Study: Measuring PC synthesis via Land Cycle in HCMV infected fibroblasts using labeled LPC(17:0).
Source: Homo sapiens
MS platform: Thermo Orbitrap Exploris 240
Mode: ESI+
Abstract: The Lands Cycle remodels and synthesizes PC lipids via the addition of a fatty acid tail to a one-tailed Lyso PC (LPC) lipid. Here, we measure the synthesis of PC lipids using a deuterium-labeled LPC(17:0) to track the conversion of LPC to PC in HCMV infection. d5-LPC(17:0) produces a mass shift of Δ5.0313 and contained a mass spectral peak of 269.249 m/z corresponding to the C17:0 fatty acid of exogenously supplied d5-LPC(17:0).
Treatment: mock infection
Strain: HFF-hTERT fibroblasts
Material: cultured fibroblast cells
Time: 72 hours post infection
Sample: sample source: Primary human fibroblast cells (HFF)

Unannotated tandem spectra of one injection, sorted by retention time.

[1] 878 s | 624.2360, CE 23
[[72.9071,37] [88.9886,37] [221.0835,55] [239.0954,57] [295.1032,100] [341.3170,44] [441.3231,36] [611.5542,39]]

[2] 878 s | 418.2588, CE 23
[[86.1180,84] [122.0179,96] [382.1714,100] [386.4035,98] [418.2557,96]]

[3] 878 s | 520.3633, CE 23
[[84.9219,100] [160.9796,82] [194.2027,88] [274.7555,86] [407.4409,75]]

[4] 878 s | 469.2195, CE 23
[[126.9961,4] [148.0152,3] [159.1023,4] [179.2224,3] [218.0427,3] [322.2261,3] [325.9076,3] [414.1227,3] [465.6512,3] [469.2197,100]]

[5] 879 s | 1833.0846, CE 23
[[154.9045,95] [171.0810,82] [171.5625,94] [182.3960,85] [204.0329,84] [204.3471,95] [206.7597,82] [352.3763,94] [408.9637,100] [1460.0146,96]]

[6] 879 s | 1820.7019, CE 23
[[202.0887,100] [238.0771,58] [308.9817,51] [440.5625,60] [534.1245,54] [643.2064,50] [1594.8909,67]]

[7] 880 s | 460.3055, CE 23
[[80.4845,82] [90.5203,84] [92.7531,87] [132.4149,84] [167.6918,100] [192.5752,80] [198.9342,89] [422.6465,81]]

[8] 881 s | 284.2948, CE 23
[[284.2946,100]]

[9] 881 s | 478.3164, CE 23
[[65.9783,100] [119.1384,85] [131.8943,88] [141.8912,89]]

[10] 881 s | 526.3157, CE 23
[[130.0957,18] [133.0860,23] [152.8422,18] [173.0944,20] [327.2023,39] [388.9443,20] [394.9519,17] [435.8021,19] [441.2235,100] [478.2138,18]]

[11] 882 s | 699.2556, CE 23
[[102.1277,100] [239.0948,23] [276.1470,16] [295.1036,17] [369.1224,23] [370.1222,26] [397.3322,28] [509.4561,41] [537.4874,29] [538.4949,16]]

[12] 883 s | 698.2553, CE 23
[[102.1277,100] [221.0845,44] [225.0436,18] [239.0949,38] [291.6992,22] [295.1031,63] [369.1215,54] [384.8090,18] [509.4549,46] [613.0845,17]]

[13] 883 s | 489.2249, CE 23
[[109.0956,1] [239.0431,1] [308.3345,1] [309.3480,1] [374.2682,1] [377.1870,2] [431.9738,1] [433.2502,2] [471.7251,1] [489.2252,100]]

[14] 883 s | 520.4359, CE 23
[[114.9726,84] [223.0147,88] [242.8672,100]]

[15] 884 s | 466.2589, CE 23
[[57.9260,83] [272.3130,99] [381.1667,100]]

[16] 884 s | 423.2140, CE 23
[[89.0599,2] [135.1754,1] [216.2240,1] [324.0500,1] [370.8646,1] [423.2139,100]]

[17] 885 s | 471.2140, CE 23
[[149.8744,3] [172.8385,2] [176.9229,2] [237.1335,5] [443.2140,3] [471.2142,100]]

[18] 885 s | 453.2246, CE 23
[[57.0699,4] [71.0853,4] [81.0699,4] [87.8684,3] [109.1008,4] [133.0861,3] [155.1427,4] [183.1739,6] [200.0033,3] [453.2245,100]]

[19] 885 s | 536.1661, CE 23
[[124.0190,26] [143.8482,27] [176.0753,30] [211.8885,29] [281.0519,43] [299.0618,100] [415.0359,44] [426.2679,27] [503.1078,60]]

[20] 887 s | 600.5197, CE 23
[[133.0861,100] [172.0701,66] [202.1260,74] [215.0394,62] [381.3578,80] [414.1731,71] [415.2542,98] [465.0472,76] [564.2358,83]]

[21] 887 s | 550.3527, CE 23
[[180.7885,91] [446.1717,96] [450.4467,100] [499.7576,87]]

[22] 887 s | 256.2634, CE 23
[[256.1860,1] [256.2633,100]]

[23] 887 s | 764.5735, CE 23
[[102.1277,100] [157.8941,4] [158.9808,4] [202.0887,6] [224.8110,3] [245.2276,3] [273.0114,4] [459.2629,4] [607.3920,13] [663.4533,17]]

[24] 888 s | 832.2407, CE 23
[[202.0888,8] [221.0847,14] [239.0952,16] [281.0524,11] [299.0617,35] [355.0700,100] [359.0288,12] [415.0370,14] [429.0902,17] [503.1075,8]]

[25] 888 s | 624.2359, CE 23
[[70.9814,69] [80.8896,77] [103.0047,72] [127.9755,78] [177.8568,88] [221.0851,76] [295.2357,78] [369.1234,100] [599.8680,85]]

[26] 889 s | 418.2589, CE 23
[[61.9170,80] [64.9940,84] [111.9973,80] [168.8139,86] [249.2103,91] [418.2564,100]]

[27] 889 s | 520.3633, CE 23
[[61.9688,79] [200.1472,100] [219.1642,75] [270.9988,85] [432.4964,80]]

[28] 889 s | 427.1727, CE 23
[[59.9775,1] [101.9335,1] [160.9252,1] [427.1726,100]]

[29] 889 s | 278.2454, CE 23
[[57.4509,12] [59.2058,12] [61.5307,13] [66.7234,12] [75.5297,14] [130.6938,12] [149.0234,26] [156.3039,18] [189.7539,12] [278.2453,100]]

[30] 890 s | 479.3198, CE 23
[[53.0631,88] [80.0483,83] [176.1142,100] [379.7740,97]]

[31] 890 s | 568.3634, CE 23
[[70.0849,25] [200.1623,24] [202.0656,34] [207.8237,26] [409.3992,26] [483.2715,100]]

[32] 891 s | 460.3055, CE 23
[[125.9189,76] [137.1435,99] [154.0531,79] [238.2227,79] [260.2751,95] [279.2296,89] [303.7925,82] [345.0247,100] [384.7802,82] [386.1360,90]]

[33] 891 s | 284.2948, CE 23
[[284.2946,100]]

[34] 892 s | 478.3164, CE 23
[[50.8978,77] [56.0286,94] [107.0890,79] [116.0552,95] [122.0406,81] [215.1966,75] [239.8512,76] [275.8337,94] [410.0693,100] [440.3230,81]]

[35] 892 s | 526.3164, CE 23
[[69.8910,16] [105.9576,15] [107.9667,21] [146.9285,14] [327.2015,32] [441.2246,100]]

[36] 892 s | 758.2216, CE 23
[[149.0446,14] [221.0841,15] [239.0951,17] [281.0509,30] [299.0616,100] [355.0700,49] [359.0286,33] [415.0373,41] [429.0890,57] [503.1071,61]]

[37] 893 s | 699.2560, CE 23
[[102.1277,100] [239.0948,33] [296.1040,23] [369.1229,20] [370.1250,19] [509.4554,39] [510.4610,21] [537.4877,21] [537.7471,17] [546.7062,17]]

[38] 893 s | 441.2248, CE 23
[[441.2245,100] [441.2924,9]]

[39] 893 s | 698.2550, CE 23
[[102.1276,100] [221.0844,32] [225.0433,24] [239.0946,34] [295.1035,64] [299.0628,17] [369.1222,36] [481.4243,25] [509.4526,26] [537.4848,28]]

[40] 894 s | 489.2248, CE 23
[[237.9918,1] [245.8341,1] [418.9953,1] [433.2481,1] [442.7217,1] [489.2250,100]]

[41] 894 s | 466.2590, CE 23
[[261.1214,78] [381.1675,100] [461.6708,82]]

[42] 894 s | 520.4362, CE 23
[[194.0426,100] [313.3646,83] [316.7245,85] [454.4442,86] [454.4855,89]]

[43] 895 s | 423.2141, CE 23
[[119.0292,1] [133.0859,2] [209.0988,1] [423.2140,100]]

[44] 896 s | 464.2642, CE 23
[[57.9739,88] [96.9445,100] [121.1478,83] [154.9808,81] [198.9646,95] [399.8640,89] [426.2355,91]]

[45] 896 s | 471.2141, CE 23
[[52.9908,2] [66.0853,2] [113.9228,2] [149.0805,3] [152.0607,2] [175.0972,2] [212.0157,3] [236.8618,3] [405.3234,3] [471.2144,100]]

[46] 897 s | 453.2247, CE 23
[[57.0700,4] [81.0698,7] [95.0856,6] [109.1010,4] [155.1427,5] [183.1743,5] [390.7970,4] [453.2243,100]]

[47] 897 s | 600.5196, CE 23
[[81.0576,37] [105.8866,41] [146.8824,38] [192.7823,42] [235.0072,45] [263.0319,41] [293.6879,41] [341.3045,43] [377.6761,40] [415.2537,100]]

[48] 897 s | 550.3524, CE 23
[[126.9077,96] [206.0136,94] [235.0868,97] [287.0409,100] [309.2116,98] [354.2190,91]]

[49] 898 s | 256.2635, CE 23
[[256.1857,1] [256.2633,100]]

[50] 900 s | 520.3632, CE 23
[[59.6704,87] [70.6900,80] [74.2171,80] [77.3358,79] [91.3694,73] [122.7881,78] [141.5457,79] [245.9802,96] [362.5116,100] [398.9687,100]]

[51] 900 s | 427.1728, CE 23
[[57.0698,2] [70.9269,2] [71.0854,2] [427.1724,100]]

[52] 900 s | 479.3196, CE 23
[[110.9683,67] [206.9309,74] [228.9537,74] [282.2458,67] [296.2845,73] [333.1978,100] [383.7123,78] [430.1987,81]]

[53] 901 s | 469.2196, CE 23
[[76.9176,3] [78.9413,3] [81.0793,3] [158.8138,3] [195.0599,3] [242.2555,3] [469.2192,100]]

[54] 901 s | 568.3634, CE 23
[[107.9672,19] [165.9797,20] [281.9762,20] [350.3685,24] [358.0600,23] [381.1674,24] [455.7376,19] [483.2714,100] [485.1810,22]]

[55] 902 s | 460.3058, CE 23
[[271.0900,92] [287.9880,100] [339.2346,85]]

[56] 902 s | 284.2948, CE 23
[[284.2946,100]]

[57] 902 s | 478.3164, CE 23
[[62.9231,96] [64.0522,100] [67.9492,85] [169.9965,93] [233.7488,96] [338.2385,88]]

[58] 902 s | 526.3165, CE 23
[[64.9061,15] [117.8418,15] [133.0865,21] [327.2012,19] [441.2256,100] [486.4965,14]]

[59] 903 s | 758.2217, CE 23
[[221.0847,16] [239.0951,15] [281.0511,32] [299.0616,100] [341.0180,13] [355.0700,42] [359.0283,34] [415.0360,37] [429.0887,65] [503.1068,54]]

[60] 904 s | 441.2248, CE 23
[[441.2245,100] [441.2916,8]]
